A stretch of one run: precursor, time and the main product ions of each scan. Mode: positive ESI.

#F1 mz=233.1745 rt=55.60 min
#1 57.0020:999
#2 104.9971:285
#3 121.0880:386
#4 159.0210:354
#5 163.0910:320
#6 173.0831:378
#7 177.1080:442
#8 178.0620:399
#9 187.1420:386
#10 214.9430:370

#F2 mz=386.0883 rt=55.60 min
#1 73.0010:53
#2 73.9690:72
#3 148.9671:72
#4 222.0981:76
#5 224.9341:177
#6 225.9860:232
#7 239.0360:108
#8 239.8970:94
#9 299.9560:70
#10 357.7361:999

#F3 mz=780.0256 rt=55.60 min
#1 184.1150:999
#2 359.8451:603
#3 400.7561:594
#4 429.7071:735
#5 514.9480:761
#6 545.7200:521
#7 546.8760:823
#8 582.9280:951
#9 610.1670:979
#10 721.3521:728

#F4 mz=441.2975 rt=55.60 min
#1 99.0900:999
#2 159.0630:82
#3 352.0660:308
#4 381.2900:47

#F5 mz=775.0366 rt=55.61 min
#1 314.3750:342
#2 315.2980:570
#3 425.7140:324
#4 482.8531:322
#5 509.9280:999
#6 513.8130:428
#7 542.0131:594
#8 577.8880:328
#9 605.0070:415
#10 715.0651:345

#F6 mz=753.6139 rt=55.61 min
#1 184.0170:999
#2 185.0470:234
#3 186.1061:112

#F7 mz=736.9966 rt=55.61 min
#1 384.7030:347
#2 426.7140:352
#3 468.8090:652
#4 510.7180:323
#5 511.1220:504
#6 525.9780:364
#7 553.0520:881
#8 619.6541:412
#9 620.0170:547
#10 658.9160:999

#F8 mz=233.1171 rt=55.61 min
#1 56.9361:999
#2 58.9680:216
#3 121.0870:181
#4 131.0110:212
#5 135.1200:225
#6 149.1251:254
#7 162.9450:275
#8 177.1350:509
#9 205.1490:176
#10 214.9540:337

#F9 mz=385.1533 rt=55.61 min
#1 72.9871:203
#2 221.1190:225
#3 223.2321:252
#4 224.9590:462
#5 227.0120:999
#6 239.0860:226
#7 241.0291:438
#8 297.1260:202
#9 300.9970:367
#10 358.6540:793

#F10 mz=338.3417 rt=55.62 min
#1 56.9760:999
#2 100.0860:489
#3 149.1660:249
#4 165.0890:306
#5 193.0810:310
#6 210.1221:382
#7 221.0011:300
#8 227.1800:304
#9 249.2090:438
#10 276.9090:303

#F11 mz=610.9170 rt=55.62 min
#1 239.0821:140
#2 284.9830:101
#3 298.8300:116
#4 299.9550:203
#5 354.7101:105
#6 355.1200:436
#7 356.0350:999
#8 468.7830:104
#9 483.8621:123
#10 510.8990:215

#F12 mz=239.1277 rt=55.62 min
#1 44.9760:426
#2 56.9560:424
#3 73.0080:476
#4 81.0180:145
#5 89.0620:380
#6 91.0611:760
#7 94.9460:304
#8 104.9761:396
#9 109.0880:140
#10 221.0940:999

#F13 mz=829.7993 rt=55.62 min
#1 86.0491:55
#2 184.0571:263
#3 523.4880:397
#4 570.5831:999
#5 571.7820:41
#6 646.5690:98

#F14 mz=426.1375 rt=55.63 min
#1 101.1151:83
#2 229.0661:355
#3 271.0171:260
#4 348.8370:60
#5 355.8300:999
#6 370.0360:47
#7 383.6560:251
#8 384.0991:87
#9 409.0970:82

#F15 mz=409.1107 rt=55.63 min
#1 85.1091:43
#2 101.0930:64
#3 228.9910:999
#4 271.0180:584
#5 353.0370:68
#6 354.8521:50

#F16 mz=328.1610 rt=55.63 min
#1 57.0241:77
#2 91.0720:107
#3 98.9560:283
#4 154.0030:55
#5 221.1160:751
#6 224.9710:333
#7 233.9760:59
#8 239.0591:999
#9 243.0770:67
#10 243.9831:54

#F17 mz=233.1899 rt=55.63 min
#1 56.9220:999
#2 105.1030:270
#3 109.0640:436
#4 121.0370:338
#5 135.0341:477
#6 145.1020:438
#7 158.9430:531
#8 176.9810:959
#9 191.0230:728
#10 214.9800:500

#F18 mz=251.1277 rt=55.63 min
#1 57.0190:128
#2 58.9431:999
#3 94.9671:133
#4 99.0500:197
#5 120.0890:87
#6 148.9660:260
#7 153.0901:83
#8 163.0570:48
#9 191.0141:50
#10 233.0500:135

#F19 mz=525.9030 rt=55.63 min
#1 355.6690:44
#2 357.8130:44
#3 371.7380:469
#4 398.7450:68
#5 399.7620:999
#6 441.7790:256
#7 483.7260:58

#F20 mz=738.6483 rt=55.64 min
#1 184.0641:999
#2 185.0561:138
#3 408.8481:62
#4 492.9890:57
#5 535.0200:44
#6 616.5911:53
#7 617.1210:114

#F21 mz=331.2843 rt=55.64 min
#1 56.9851:271
#2 71.0400:153
#3 85.0930:124
#4 95.0660:173
#5 99.0291:999
#6 117.1510:151
#7 149.0491:128
#8 228.9620:236
#9 270.9040:309
#10 313.2171:143

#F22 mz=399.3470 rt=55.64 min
#1 56.9791:386
#2 71.0611:253
#3 88.1250:365
#4 165.1670:210
#5 249.2000:656
#6 267.2031:694
#7 277.1070:549
#8 356.6720:999
#9 358.7710:583
#10 372.7270:873

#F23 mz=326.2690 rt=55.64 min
#1 58.9650:323
#2 85.0631:71
#3 88.0260:119
#4 89.1051:49
#5 95.0221:59
#6 121.0131:77
#7 182.9851:75
#8 242.0000:999
#9 284.0401:54
#10 308.2001:59

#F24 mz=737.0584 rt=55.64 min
#1 384.9060:725
#2 400.7600:435
#3 468.9040:798
#4 510.7701:720
#5 525.8150:760
#6 552.9370:999
#7 585.0010:465
#8 619.8561:512
#9 658.8090:520
#10 659.1310:424

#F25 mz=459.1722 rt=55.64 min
#1 148.9860:549
#2 166.9551:569
#3 225.0700:999
#4 226.0550:818
#5 238.9740:426
#6 240.0610:609
#7 299.0180:495
#8 299.8310:334
#9 300.2061:330
#10 383.3380:481

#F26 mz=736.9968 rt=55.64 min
#1 184.0620:280
#2 401.6731:285
#3 427.8420:417
#4 469.8340:672
#5 511.9540:999
#6 526.8550:461
#7 553.8571:493
#8 554.1870:537
#9 620.8251:270
#10 660.0000:664

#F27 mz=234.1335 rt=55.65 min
#1 54.8910:134
#2 56.9690:175
#3 71.0360:120
#4 83.0741:157
#5 111.0050:487
#6 129.0231:122
#7 155.0251:836
#8 173.0490:999
#9 177.7820:108
#10 217.1400:977

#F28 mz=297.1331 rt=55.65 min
#1 55.0060:260
#2 56.9260:343
#3 71.1051:185
#4 72.9560:249
#5 81.0530:163
#6 90.9691:260
#7 225.0800:199
#8 226.9400:999
#9 229.0170:142
#10 283.0250:192

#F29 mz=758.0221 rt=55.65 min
#1 184.0551:999
#2 299.0430:695
#3 355.0070:282
#4 358.9510:420
#5 385.0041:170
#6 415.0800:285
#7 429.0291:148
#8 468.7361:229
#9 526.0181:234
#10 552.9940:412

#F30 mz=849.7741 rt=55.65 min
#1 81.0320:281
#2 183.9430:618
#3 549.2880:351
#4 550.3870:798
#5 552.6771:702
#6 575.5021:567
#7 576.4531:785
#8 576.7590:744
#9 578.4930:999
#10 604.9370:308

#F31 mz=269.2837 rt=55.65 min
#1 56.9590:128
#2 68.9990:72
#3 80.9940:62
#4 83.0461:93
#5 85.0940:41
#6 95.0270:43
#7 97.0940:63
#8 99.0390:999
#9 135.0270:50
#10 213.1061:57

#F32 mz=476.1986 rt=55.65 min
#1 142.0441:999
#2 150.0030:229
#3 167.0910:263
#4 222.1180:202
#5 223.0470:221
#6 224.9741:208
#7 239.2801:213
#8 240.1461:260
#9 298.1370:200
#10 300.8430:222

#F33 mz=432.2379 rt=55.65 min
#1 69.0620:55
#2 72.9970:52
#3 74.0870:111
#4 90.9910:68
#5 99.0631:103
#6 102.1340:63
#7 119.0540:999
#8 134.9800:314
#9 150.8750:58
#10 362.0421:80

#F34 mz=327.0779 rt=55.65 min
#1 56.9880:97
#2 73.0291:92
#3 85.0541:80
#4 91.0280:67
#5 98.9730:186
#6 221.0440:844
#7 224.9931:348
#8 227.0961:50
#9 230.2621:56
#10 239.0080:999

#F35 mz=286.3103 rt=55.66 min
#1 56.9140:999
#2 71.0750:428
#3 83.9960:219
#4 85.0280:296
#5 132.9690:218
#6 138.9710:198
#7 158.0110:186
#8 226.0671:193
#9 269.1760:192
#10 269.7471:419

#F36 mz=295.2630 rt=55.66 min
#1 56.9471:157
#2 73.0270:211
#3 91.0620:229
#4 221.0780:68
#5 225.0300:999
#6 226.9720:149
#7 249.1950:76

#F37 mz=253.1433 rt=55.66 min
#1 56.9470:787
#2 68.9610:397
#3 81.0190:499
#4 95.0770:769
#5 98.9250:999
#6 123.0720:435
#7 140.9021:659
#8 179.1081:552
#9 197.2310:705
#10 225.2400:372

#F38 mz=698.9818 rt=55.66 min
#1 149.0531:547
#2 221.0580:454
#3 222.1050:693
#4 225.0740:999
#5 239.1051:774
#6 240.1340:596
#7 295.0450:748
#8 299.1440:679
#9 300.0621:483
#10 370.0290:484

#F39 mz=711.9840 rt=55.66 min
#1 353.7661:239
#2 381.9841:235
#3 396.7471:226
#4 423.6760:446
#5 438.6891:291
#6 465.7711:436
#7 508.0050:999
#8 511.7570:300
#9 575.9341:345
#10 602.9550:375

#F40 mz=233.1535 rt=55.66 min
#1 56.9591:999
#2 73.9640:252
#3 104.9910:320
#4 121.1550:227
#5 149.0610:201
#6 175.1240:245
#7 177.0771:611
#8 177.8940:361
#9 215.2660:206
#10 217.0590:271

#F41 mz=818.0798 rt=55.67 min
#1 385.0240:262
#2 400.8820:240
#3 426.7690:337
#4 498.8931:242
#5 510.8690:622
#6 525.8470:527
#7 526.8821:358
#8 552.9680:999
#9 584.9191:485
#10 758.1140:540

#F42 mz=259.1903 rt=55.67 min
#1 57.0381:296
#2 101.0940:321
#3 111.0780:265
#4 122.9710:428
#5 129.1420:302
#6 160.9831:272
#7 175.0170:428
#8 216.9960:390
#9 241.1941:355
#10 259.1920:999

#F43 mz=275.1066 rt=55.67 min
#1 56.9820:152
#2 71.0271:125
#3 81.0871:124
#4 95.0210:164
#5 104.9901:999
#6 123.1280:197
#7 149.0630:147
#8 197.0800:513
#9 201.0570:148
#10 257.1971:215

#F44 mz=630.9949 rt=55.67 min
#1 356.7030:999
#2 357.0351:733
#3 371.7040:505
#4 380.6720:551
#5 398.8730:762
#6 413.7141:344
#7 464.7411:410
#8 482.7440:335
#9 506.7371:369
#10 549.0920:366

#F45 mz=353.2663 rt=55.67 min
#1 54.8980:368
#2 56.9060:632
#3 69.0431:442
#4 71.0460:388
#5 85.0200:618
#6 98.9621:999
#7 109.0980:492
#8 121.1190:402
#9 177.0470:381
#10 233.1191:470

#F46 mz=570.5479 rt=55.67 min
#1 66.9130:374
#2 68.9900:583
#3 71.0300:792
#4 83.0320:477
#5 85.0241:468
#6 95.0520:999
#7 97.1020:365
#8 121.0651:740
#9 272.3280:747
#10 412.7851:382

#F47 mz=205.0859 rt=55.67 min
#1 88.0700:461
#2 118.9910:559
#3 122.1071:522
#4 132.9081:741
#5 148.9000:525
#6 150.0580:999
#7 164.1290:740
#8 177.9071:638
#9 178.2210:512
#10 191.0021:574

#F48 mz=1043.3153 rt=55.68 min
#1 426.7430:431
#2 427.0950:215
#3 441.6720:228
#4 468.8591:500
#5 483.8820:193
#6 510.9420:425
#7 525.9341:339
#8 552.8671:999
#9 585.0690:185
#10 698.9901:198

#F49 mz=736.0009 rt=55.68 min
#1 468.1041:366
#2 482.8350:419
#3 494.8290:298
#4 509.9610:510
#5 524.8060:323
#6 552.0790:671
#7 583.9670:303
#8 615.7800:522
#9 618.9941:579
#10 657.9990:999

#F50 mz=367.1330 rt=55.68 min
#1 58.9621:137
#2 87.9260:69
#3 101.0080:999
#4 141.9920:67
#5 197.0910:412
#6 198.1111:722
#7 208.9341:67
#8 333.1960:72
#9 350.2580:67
#10 353.9000:264

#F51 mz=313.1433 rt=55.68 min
#1 54.9760:281
#2 56.9950:441
#3 71.0731:271
#4 81.0380:264
#5 90.9891:353
#6 121.0441:490
#7 139.0421:999
#8 149.0311:403
#9 203.0661:957
#10 226.1800:233

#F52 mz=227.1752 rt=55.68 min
#1 54.9530:999
#2 73.0110:182
#3 83.0721:479
#4 100.0751:44
#5 209.1270:50

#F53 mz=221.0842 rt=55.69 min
#1 56.9721:49
#2 73.1010:244
#3 74.9890:81
#4 90.9590:187
#5 93.0051:116
#6 95.0550:44
#7 121.0881:54
#8 148.9861:999
#9 177.0290:80
#10 209.0520:63

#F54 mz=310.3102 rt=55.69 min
#1 56.9271:561
#2 59.0071:800
#3 60.0541:211
#4 69.0520:449
#5 83.0500:377
#6 95.0990:273
#7 97.0561:547
#8 101.0200:999
#9 109.0850:246
#10 123.0350:219

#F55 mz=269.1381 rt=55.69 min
#1 55.8970:175
#2 56.9651:779
#3 71.0540:369
#4 95.0061:182
#5 98.9880:999
#6 100.0250:599
#7 158.1450:253
#8 195.9230:181
#9 228.1520:178
#10 241.9920:198

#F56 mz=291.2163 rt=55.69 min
#1 56.9261:238
#2 89.0041:97
#3 101.0370:93
#4 104.9331:362
#5 120.9980:999
#6 122.9690:100
#7 179.0730:112
#8 197.0690:525
#9 231.0931:126
#10 273.1660:112

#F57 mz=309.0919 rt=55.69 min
#1 56.8931:122
#2 59.0131:999
#3 109.0630:40
#4 117.1051:75
#5 123.0171:508
#6 213.0581:67
#7 249.1021:49
#8 252.9211:42

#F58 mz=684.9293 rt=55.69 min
#1 239.1751:246
#2 355.1460:387
#3 355.9380:329
#4 358.9690:562
#5 359.9520:722
#6 428.9671:279
#7 429.3580:245
#8 430.1550:999
#9 519.0950:266
#10 552.9041:249

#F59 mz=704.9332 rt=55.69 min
#1 86.0321:86
#2 184.0421:999
#3 185.1470:244
#4 412.8060:67
#5 454.6701:67
#6 469.7700:92
#7 474.7640:90
#8 496.7541:57
#9 538.8630:158
#10 620.8840:161

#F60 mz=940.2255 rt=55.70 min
#1 356.7841:718
#2 400.9550:461
#3 412.8130:635
#4 427.6970:424
#5 496.8750:700
#6 511.8040:649
#7 538.6801:654
#8 539.1010:999
#9 620.9611:530
#10 900.6370:416

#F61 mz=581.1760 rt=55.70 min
#1 197.0090:255
#2 198.0270:237
#3 353.9891:423
#4 382.0110:999
#5 412.0691:342
#6 423.8571:944
#7 465.6690:230
#8 466.0821:587
#9 507.9861:454
#10 539.8171:289

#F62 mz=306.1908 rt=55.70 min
#1 54.9480:82
#2 73.0040:148
#3 74.0271:54
#4 88.0941:224
#5 99.0181:999
#6 112.9830:56
#7 227.0791:57
#8 264.1940:63
#9 270.2041:59
#10 288.1450:111

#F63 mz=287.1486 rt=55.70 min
#1 54.9130:336
#2 56.9570:370
#3 68.9470:608
#4 98.9690:999
#5 123.0640:290
#6 133.1580:229
#7 134.9570:307
#8 149.0700:223
#9 227.1140:243
#10 269.0370:347

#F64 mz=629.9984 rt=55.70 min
#1 354.8990:326
#2 355.6660:999
#3 356.0140:644
#4 356.9660:221
#5 370.6620:708
#6 371.0900:332
#7 397.9220:503
#8 412.7861:705
#9 439.8300:544
#10 496.9500:292

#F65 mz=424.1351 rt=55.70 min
#1 54.9290:67
#2 56.9990:65
#3 58.9220:51
#4 99.0490:999
#5 132.9401:62
#6 239.1400:57
#7 352.1021:129
#8 353.7460:795
#9 381.3520:76
#10 381.7760:203

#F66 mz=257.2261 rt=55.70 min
#1 54.9810:241
#2 57.0201:999
#3 69.0410:393
#4 71.0270:405
#5 95.0680:394
#6 121.1040:247
#7 133.0420:235
#8 183.1111:402
#9 201.0780:350
#10 211.0240:352

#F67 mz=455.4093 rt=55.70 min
#1 81.0120:206
#2 149.0690:242
#3 231.0870:825
#4 356.0970:287
#5 356.7880:176
#6 357.7720:999
#7 371.8871:325
#8 386.0730:341
#9 413.9661:250
#10 437.5170:271

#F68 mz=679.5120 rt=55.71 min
#1 83.0781:190
#2 326.2360:294
#3 336.1270:170
#4 387.8841:143
#5 455.2800:178
#6 471.7370:132
#7 511.1650:449
#8 519.7761:210
#9 555.9300:192
#10 661.4020:999

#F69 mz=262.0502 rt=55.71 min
#1 98.9721:247
#2 121.1620:125
#3 144.8520:128
#4 159.0170:362
#5 159.8670:361
#6 172.9450:99
#7 174.0100:118
#8 177.9250:999
#9 189.9700:214
#10 217.8711:214

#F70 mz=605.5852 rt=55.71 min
#1 81.0580:247
#2 95.0250:274
#3 97.1190:165
#4 264.2670:198
#5 265.2600:286
#6 299.3310:923
#7 346.4110:999
#8 415.6910:184
#9 514.8580:171
#10 570.6410:486

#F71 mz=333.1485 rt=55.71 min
#1 56.9780:235
#2 96.9761:325
#3 99.0130:249
#4 119.0050:266
#5 121.0590:277
#6 133.0680:396
#7 149.0240:389
#8 197.0220:999
#9 291.0350:366
#10 315.1080:292

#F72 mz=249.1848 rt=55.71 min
#1 56.9610:952
#2 79.0410:260
#3 81.0080:269
#4 100.9820:427
#5 118.9950:272
#6 162.1580:417
#7 190.2270:226
#8 194.2440:313
#9 204.1221:439
#10 232.0020:999

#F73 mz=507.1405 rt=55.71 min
#1 123.0431:614
#2 124.0731:132
#3 353.6711:619
#4 354.2910:69
#5 368.0340:74
#6 381.7530:999
#7 412.1160:141
#8 423.8940:152
#9 465.7410:76
#10 480.1741:76

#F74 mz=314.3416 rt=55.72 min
#1 54.9491:362
#2 57.0720:108
#3 81.0741:199
#4 91.0650:999
#5 92.0981:644
#6 99.1320:46
#7 148.9520:442
#8 149.9610:304
#9 225.0421:471

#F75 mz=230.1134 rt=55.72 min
#1 56.9781:467
#2 68.9870:238
#3 83.0641:291
#4 100.0551:297
#5 101.1390:501
#6 113.0301:355
#7 121.9981:245
#8 156.0690:397
#9 183.9921:999
#10 194.0141:384

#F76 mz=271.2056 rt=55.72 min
#1 54.9981:442
#2 56.9430:999
#3 68.9210:509
#4 71.1051:724
#5 83.0830:487
#6 95.0710:506
#7 109.1000:562
#8 141.9690:444
#9 197.1660:612
#10 228.9821:575

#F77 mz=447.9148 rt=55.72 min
#1 99.0430:999
#2 208.9340:833
#3 210.9251:556
#4 320.7310:263
#5 321.0720:371
#6 359.9431:277
#7 360.3340:287
#8 360.8440:296
#9 361.3461:281
#10 362.1320:260

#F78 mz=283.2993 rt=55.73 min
#1 54.9901:110
#2 88.0591:343
#3 142.0780:999

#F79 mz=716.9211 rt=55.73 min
#1 384.7570:388
#2 385.8390:947
#3 400.7281:322
#4 427.7420:708
#5 469.9120:703
#6 511.8790:999
#7 515.7150:364
#8 522.8500:341
#9 579.9771:629
#10 606.9971:469

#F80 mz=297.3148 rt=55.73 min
#1 54.9281:354
#2 56.9650:348
#3 69.0501:229
#4 73.0321:321
#5 90.9891:204
#6 97.0690:178
#7 225.0170:416
#8 226.0160:209
#9 226.9830:999
#10 229.0410:237

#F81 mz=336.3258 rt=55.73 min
#1 54.9560:533
#2 83.0620:651
#3 95.0791:999
#4 97.0340:625
#5 123.0410:671
#6 151.0860:560
#7 193.0220:580
#8 301.2541:732
#9 318.1241:522
#10 319.1990:756

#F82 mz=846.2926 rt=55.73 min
#1 166.9830:338
#2 183.7960:244
#3 220.9491:569
#4 225.0410:896
#5 239.1051:999
#6 286.1850:420
#7 295.1860:214
#8 299.1290:455
#9 369.1141:211
#10 787.8350:225

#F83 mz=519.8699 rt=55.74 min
#1 91.0530:101
#2 299.0300:346
#3 300.0830:391
#4 393.6710:98
#5 415.9241:119
#6 477.5401:359
#7 477.8900:211
#8 490.9980:63
#9 495.7890:999
#10 502.9131:115

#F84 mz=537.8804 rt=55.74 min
#1 299.0291:378
#2 299.9930:146
#3 301.0481:360
#4 355.7680:142
#5 383.7321:543
#6 411.7520:999
#7 417.0930:194
#8 453.7480:189
#9 454.1470:153
#10 495.8000:185

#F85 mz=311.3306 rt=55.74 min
#1 56.9590:67
#2 68.9871:75
#3 73.0551:149
#4 90.9970:113
#5 97.1080:49
#6 221.0461:741
#7 224.9230:389
#8 227.0331:71
#9 239.1240:999

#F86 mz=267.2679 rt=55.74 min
#1 56.9501:999
#2 69.0070:229
#3 95.1190:196
#4 97.1320:213
#5 100.9650:147
#6 109.1150:280
#7 121.0960:202
#8 123.0250:142
#9 133.0920:167
#10 149.1400:211

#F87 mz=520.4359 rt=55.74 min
#1 74.0370:125
#2 104.1431:667
#3 158.9920:106
#4 159.8631:95
#5 183.9930:999
#6 300.0640:205
#7 371.3981:123
#8 383.2081:92
#9 485.3180:105
#10 502.2751:190

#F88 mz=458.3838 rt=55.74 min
#1 70.9430:178
#2 102.1331:186
#3 127.0700:999
#4 181.0431:278
#5 184.9650:239
#6 202.0381:191
#7 203.2480:648
#8 308.1810:494
#9 356.8860:311
#10 359.0570:215

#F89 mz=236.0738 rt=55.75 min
#1 56.9950:784
#2 57.9960:420
#3 58.9820:116
#4 94.9780:370
#5 102.1261:224
#6 140.9191:506
#7 159.0361:134
#8 179.0320:388
#9 180.0081:621
#10 219.0311:999

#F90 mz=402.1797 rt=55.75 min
#1 98.9741:999
#2 99.9771:281
#3 171.0591:151
#4 222.0480:104
#5 225.0380:162
#6 226.0210:337
#7 239.0450:113
#8 240.0721:157
#9 296.1230:271
#10 299.9320:103

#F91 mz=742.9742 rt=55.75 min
#1 383.7940:197
#2 411.8130:347
#3 426.6840:253
#4 453.8760:339
#5 468.8590:289
#6 495.8900:400
#7 510.8640:687
#8 525.0021:264
#9 537.9330:999
#10 619.8520:817

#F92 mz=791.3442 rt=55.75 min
#1 109.0421:148
#2 183.9731:999
#3 315.3081:355
#4 549.5961:212
#5 587.7930:176
#6 609.8930:170
#7 651.4280:122
#8 675.3330:124
#9 706.2410:147
#10 739.6451:166

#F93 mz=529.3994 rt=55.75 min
#1 84.9030:64
#2 86.0810:95
#3 102.0850:682
#4 104.0770:419
#5 145.0051:70
#6 184.0811:585
#7 341.1290:40
#8 411.1890:56
#9 511.4010:88
#10 529.3961:999

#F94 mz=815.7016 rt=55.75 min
#1 85.9570:80
#2 184.1181:999
#3 185.1070:153
#4 383.8881:145
#5 425.7870:71
#6 509.7930:67
#7 510.1440:87
#8 524.8470:79
#9 552.0281:438
#10 757.0260:118

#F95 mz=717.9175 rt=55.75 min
#1 386.8230:746
#2 428.9211:595
#3 443.8470:324
#4 470.8751:774
#5 485.8430:415
#6 512.9210:999
#7 516.7540:297
#8 544.9570:317
#9 580.9670:593
#10 608.0261:544

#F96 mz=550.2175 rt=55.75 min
#1 223.1180:57
#2 225.9221:61
#3 239.0970:57
#4 240.1151:77
#5 356.7780:279
#6 384.7480:999
#7 426.8460:660
#8 468.9181:399
#9 510.7570:79
#10 511.1581:64

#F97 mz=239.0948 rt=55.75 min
#1 44.9210:220
#2 57.0220:359
#3 72.9960:174
#4 73.9190:178
#5 90.9410:269
#6 110.1480:188
#7 142.0171:145
#8 148.1830:154
#9 184.1881:230
#10 221.9890:999

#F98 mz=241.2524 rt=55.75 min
#1 54.9731:692
#2 56.9480:999
#3 69.0030:791
#4 81.0991:317
#5 83.0810:593
#6 97.0900:438
#7 104.9230:707
#8 185.2370:580
#9 213.0510:358
#10 223.1190:833

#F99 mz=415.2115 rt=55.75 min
#1 72.9551:82
#2 90.9230:88
#3 101.9180:56
#4 111.0170:60
#5 118.9980:999
#6 120.1241:674
#7 129.1270:116
#8 345.1261:81
#9 345.7350:133
#10 346.0850:152

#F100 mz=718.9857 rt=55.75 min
#1 386.7291:400
#2 387.7870:405
#3 429.8370:673
#4 470.8200:406
#5 471.8910:668
#6 513.9650:999
#7 545.8720:383
#8 581.9790:738
#9 594.9640:413
#10 608.8890:591

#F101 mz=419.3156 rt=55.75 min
#1 56.9580:431
#2 70.9951:536
#3 72.0140:238
#4 85.0480:329
#5 109.0680:189
#6 148.8870:472
#7 149.9661:345
#8 171.1350:972
#9 172.1490:999
#10 301.3030:147

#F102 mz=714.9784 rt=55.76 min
#1 383.7470:818
#2 425.8040:900
#3 467.7971:795
#4 482.8340:406
#5 509.8970:999
#6 513.8301:579
#7 541.9150:427
#8 563.0130:384
#9 578.0090:648
#10 605.0120:566

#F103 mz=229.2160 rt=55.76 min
#1 54.9710:55
#2 69.0150:118
#3 88.0930:54
#4 99.9751:999
#5 114.1100:148
#6 115.1440:75

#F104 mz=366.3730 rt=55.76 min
#1 56.9261:999
#2 58.9090:557
#3 83.0731:250
#4 99.0690:200
#5 101.0120:440
#6 110.9841:276
#7 156.9820:426
#8 331.3230:209
#9 348.1711:200
#10 366.3680:487

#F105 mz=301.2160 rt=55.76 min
#1 95.0830:664
#2 98.9641:482
#3 109.1490:677
#4 112.9660:486
#5 173.1230:452
#6 213.0271:505
#7 218.9480:508
#8 254.8800:999
#9 257.0150:434
#10 283.1230:935

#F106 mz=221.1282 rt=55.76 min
#1 56.9680:62
#2 73.0440:134
#3 74.9941:55
#4 91.1130:249
#5 93.0400:143
#6 95.0610:53
#7 149.0150:999
#8 176.9601:61

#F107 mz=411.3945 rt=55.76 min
#1 57.0110:104
#2 74.0351:659
#3 95.0951:83
#4 100.0240:72
#5 327.0870:196
#6 355.7350:999
#7 369.3511:55
#8 369.8460:61
#9 383.1840:68
#10 383.7470:341

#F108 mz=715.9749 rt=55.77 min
#1 356.8550:455
#2 384.8130:880
#3 426.8221:903
#4 441.7501:371
#5 468.8380:756
#6 483.8781:447
#7 510.9320:999
#8 514.7820:442
#9 579.0450:594
#10 605.9241:449

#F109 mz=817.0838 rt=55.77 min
#1 184.1150:999
#2 382.8070:190
#3 383.7131:293
#4 456.8310:220
#5 483.9001:241
#6 509.7261:544
#7 524.9480:169
#8 552.0261:751
#9 552.4550:401
#10 567.9260:210

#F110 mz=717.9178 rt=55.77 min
#1 184.1281:490
#2 356.6910:560
#3 429.8280:500
#4 471.7301:472
#5 512.9460:437
#6 513.8630:847
#7 517.9530:684
#8 581.9351:670
#9 608.9190:999
#10 659.0260:682

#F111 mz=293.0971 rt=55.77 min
#1 56.9800:156
#2 58.9760:85
#3 101.0201:680
#4 122.9990:999
#5 135.1540:84
#6 149.0220:232
#7 197.0670:201
#8 232.9931:65
#9 237.1420:70
#10 275.1020:99

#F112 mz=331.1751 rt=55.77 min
#1 54.9390:96
#2 57.0461:125
#3 71.0710:106
#4 81.0591:94
#5 85.0180:92
#6 98.9260:999
#7 176.9571:112
#8 228.9220:95
#9 271.0660:112
#10 313.1550:137

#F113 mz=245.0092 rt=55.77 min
#1 54.9531:823
#2 83.0400:907
#3 84.0180:353
#4 99.0371:806
#5 118.9911:999
#6 142.8800:461
#7 144.8900:387
#8 160.8420:691
#9 162.9620:662
#10 175.0520:415

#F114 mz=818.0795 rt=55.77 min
#1 355.2251:353
#2 428.7650:483
#3 429.1351:376
#4 512.9321:368
#5 527.8320:706
#6 529.0341:367
#7 553.9910:298
#8 554.8201:999
#9 555.2630:540
#10 587.0950:312

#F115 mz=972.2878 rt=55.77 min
#1 95.0900:444
#2 356.8120:383
#3 384.7121:999
#4 426.8951:756
#5 484.0540:307
#6 510.9901:398
#7 525.9860:290
#8 526.8171:299
#9 720.2581:359
#10 947.2420:375

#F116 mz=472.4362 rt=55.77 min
#1 87.9870:183
#2 102.1200:685
#3 231.1330:467
#4 356.6850:999
#5 357.1750:235
#6 357.8920:168
#7 358.8791:205
#8 375.0171:164
#9 388.0950:180
#10 454.5160:167

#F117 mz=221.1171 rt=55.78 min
#1 56.9220:77
#2 73.0121:895
#3 73.9900:488
#4 87.1110:103
#5 90.9650:999
#6 91.9921:542
#7 138.1151:92
#8 162.0390:95
#9 166.0070:84
#10 180.0901:188

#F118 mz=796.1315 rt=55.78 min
#1 84.0941:109
#2 102.0920:989
#3 183.9470:999
#4 202.0580:186
#5 284.2180:121
#6 341.1740:100
#7 432.0871:127
#8 552.9431:309
#9 557.9891:105
#10 609.8611:122

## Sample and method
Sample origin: Homo sapiens
Instrument: Orbitrap Eclipse
This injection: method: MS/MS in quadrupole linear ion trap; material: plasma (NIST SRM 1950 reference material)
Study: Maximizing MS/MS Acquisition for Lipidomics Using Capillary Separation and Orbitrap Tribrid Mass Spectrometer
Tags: lipidomics, nanoLC, tribrid instrument
MassIVE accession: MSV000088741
